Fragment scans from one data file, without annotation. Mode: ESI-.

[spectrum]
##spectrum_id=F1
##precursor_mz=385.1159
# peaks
Masse 117.0323, Int. 4
Masse 132.0200, Int. 4
Masse 133.0282, Int. 4
Masse 134.0376, Int. 100
Masse 160.0161, Int. 6
Masse 181.0978, Int. 3
Masse 193.0528, Int. 4
Masse 240.0977, Int. 3
Masse 243.0510, Int. 3

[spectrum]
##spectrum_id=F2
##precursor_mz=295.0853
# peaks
Masse 107.0133, Int. 40
Masse 175.0097, Int. 100
Masse 225.0593, Int. 57

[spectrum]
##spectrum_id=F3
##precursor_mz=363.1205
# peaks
Masse 119.0438, Int. 10
Masse 122.0637, Int. 6
Masse 134.0264, Int. 7
Masse 136.0548, Int. 100
Masse 144.0787, Int. 6
Masse 146.0721, Int. 12
Masse 152.0322, Int. 10
Masse 157.0641, Int. 4
Masse 160.0710, Int. 13
Masse 161.0835, Int. 7
Masse 164.0344, Int. 67
Masse 173.0511, Int. 5
Masse 174.0578, Int. 5
Masse 176.0785, Int. 12
Masse 187.0625, Int. 9
Masse 188.0791, Int. 10
Masse 194.0042, Int. 6
Masse 194.0484, Int. 39
Masse 199.0533, Int. 5
Masse 202.0592, Int. 13
Masse 203.0863, Int. 6
Masse 213.0779, Int. 6
Masse 216.0659, Int. 16
Masse 217.0748, Int. 28
Masse 228.0693, Int. 11
Masse 229.0613, Int. 17
Masse 231.0812, Int. 16
Masse 242.0787, Int. 9
Masse 243.0443, Int. 4
Masse 244.0868, Int. 10
Masse 245.1002, Int. 9
Masse 255.0508, Int. 5
Masse 256.0501, Int. 8
Masse 270.0837, Int. 5
Masse 271.0912, Int. 5
Masse 277.0905, Int. 6

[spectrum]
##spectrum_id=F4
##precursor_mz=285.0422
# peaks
Masse 107.0167, Int. 71
Masse 164.9686, Int. 100
Masse 256.0396, Int. 71

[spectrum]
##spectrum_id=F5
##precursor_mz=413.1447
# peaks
Masse 101.0296, Int. 10
Masse 113.0262, Int. 11
Masse 114.0849, Int. 3
Masse 125.0275, Int. 100
Masse 127.0832, Int. 3
Masse 128.1184, Int. 4
Masse 133.0325, Int. 6
Masse 135.0446, Int. 4
Masse 136.1120, Int. 3
Masse 150.1003, Int. 3
Masse 153.0731, Int. 4
Masse 157.0779, Int. 3
Masse 158.0662, Int. 3
Masse 165.0918, Int. 5
Masse 169.1280, Int. 3
Masse 175.0384, Int. 7
Masse 175.0838, Int. 5
Masse 183.0628, Int. 3
Masse 190.0438, Int. 4
Masse 195.0585, Int. 8
Masse 212.0037, Int. 4
Masse 212.7936, Int. 3
Masse 224.9677, Int. 6
Masse 228.8750, Int. 3
Masse 239.0360, Int. 4
Masse 253.0767, Int. 5
Masse 267.0249, Int. 3
Masse 291.1544, Int. 3
Masse 295.0782, Int. 6
Masse 296.6777, Int. 3
Masse 296.7603, Int. 3
Masse 327.2450, Int. 4
Masse 342.1256, Int. 4
Masse 350.7781, Int. 3
Masse 356.3291, Int. 3
Masse 364.6772, Int. 7

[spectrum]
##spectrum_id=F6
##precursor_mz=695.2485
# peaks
Masse 151.0035, Int. 17
Masse 229.0517, Int. 4
Masse 243.0294, Int. 4
Masse 255.0298, Int. 25
Masse 257.0476, Int. 7
Masse 271.0253, Int. 36
Masse 284.0329, Int. 36
Masse 285.0406, Int. 98
Masse 300.0284, Int. 100
Masse 489.1032, Int. 2

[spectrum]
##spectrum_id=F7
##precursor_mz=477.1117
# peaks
Masse 107.0152, Int. 2
Masse 119.0542, Int. 2
Masse 148.0155, Int. 3
Masse 151.0013, Int. 11
Masse 167.0333, Int. 3
Masse 176.0334, Int. 2
Masse 199.0406, Int. 2
Masse 203.0434, Int. 5
Masse 214.0265, Int. 4
Masse 216.0519, Int. 5
Masse 227.0374, Int. 14
Masse 230.0237, Int. 10
Masse 232.0383, Int. 16
Masse 243.0260, Int. 19
Masse 255.0284, Int. 2
Masse 256.0381, Int. 9
Masse 271.0252, Int. 65
Masse 283.0252, Int. 2
Masse 299.0225, Int. 23
Masse 300.0285, Int. 100
Masse 315.0518, Int. 5

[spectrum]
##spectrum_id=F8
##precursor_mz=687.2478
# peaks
Masse 117.0715, Int. 6
Masse 133.0670, Int. 10
Masse 161.0613, Int. 32
Masse 163.0408, Int. 31
Masse 179.0737, Int. 4
Masse 223.0622, Int. 100
Masse 255.0384, Int. 3
Masse 271.0278, Int. 7
Masse 300.0298, Int. 45

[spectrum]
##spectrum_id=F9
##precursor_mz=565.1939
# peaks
Masse 113.0335, Int. 12
Masse 116.9295, Int. 8
Masse 125.0250, Int. 9
Masse 131.0815, Int. 9
Masse 133.9809, Int. 8
Masse 150.0263, Int. 73
Masse 150.9930, Int. 8
Masse 160.0210, Int. 67
Masse 163.0459, Int. 11
Masse 165.0575, Int. 50
Masse 175.0390, Int. 75
Masse 178.0647, Int. 12
Masse 186.1687, Int. 18
Masse 190.0690, Int. 11
Masse 225.1133, Int. 14
Masse 239.0706, Int. 7
Masse 240.1257, Int. 8
Masse 264.0818, Int. 8
Masse 267.0733, Int. 8
Masse 269.0854, Int. 12
Masse 271.0259, Int. 23
Masse 281.1040, Int. 15
Masse 283.1036, Int. 14
Masse 289.0716, Int. 14
Masse 294.0978, Int. 9
Masse 295.1155, Int. 8
Masse 297.0798, Int. 36
Masse 299.0602, Int. 19
Masse 300.0338, Int. 22
Masse 301.0462, Int. 9
Masse 309.0728, Int. 100
Masse 312.0955, Int. 57
Masse 319.1856, Int. 11
Masse 324.1035, Int. 76
Masse 327.1342, Int. 51
Masse 329.1346, Int. 42

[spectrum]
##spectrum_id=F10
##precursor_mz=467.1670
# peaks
Masse 145.0780, Int. 7
Masse 159.0943, Int. 3
Masse 160.0686, Int. 28
Masse 161.0735, Int. 100
Masse 165.0933, Int. 2
Masse 173.1050, Int. 4
Masse 175.0869, Int. 60
Masse 185.1123, Int. 2
Masse 187.0896, Int. 8
Masse 189.0686, Int. 74
Masse 190.0290, Int. 2
Masse 201.1047, Int. 19
Masse 201.1738, Int. 2
Masse 203.0884, Int. 25
Masse 211.0891, Int. 2
Masse 229.1045, Int. 31
Masse 255.0302, Int. 3
Masse 272.0273, Int. 3
Masse 274.0399, Int. 4

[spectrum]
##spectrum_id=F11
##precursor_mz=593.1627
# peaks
Masse 150.0319, Int. 5
Masse 227.0360, Int. 34
Masse 255.0299, Int. 97
Masse 271.0276, Int. 10
Masse 284.0337, Int. 100
Masse 300.0299, Int. 11

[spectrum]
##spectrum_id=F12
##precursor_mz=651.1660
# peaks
Masse 151.0054, Int. 5
Masse 243.0224, Int. 6
Masse 254.0291, Int. 2
Masse 255.0326, Int. 26
Masse 271.0270, Int. 53
Masse 283.0242, Int. 8
Masse 284.0351, Int. 3
Masse 285.0420, Int. 5
Masse 300.0280, Int. 100
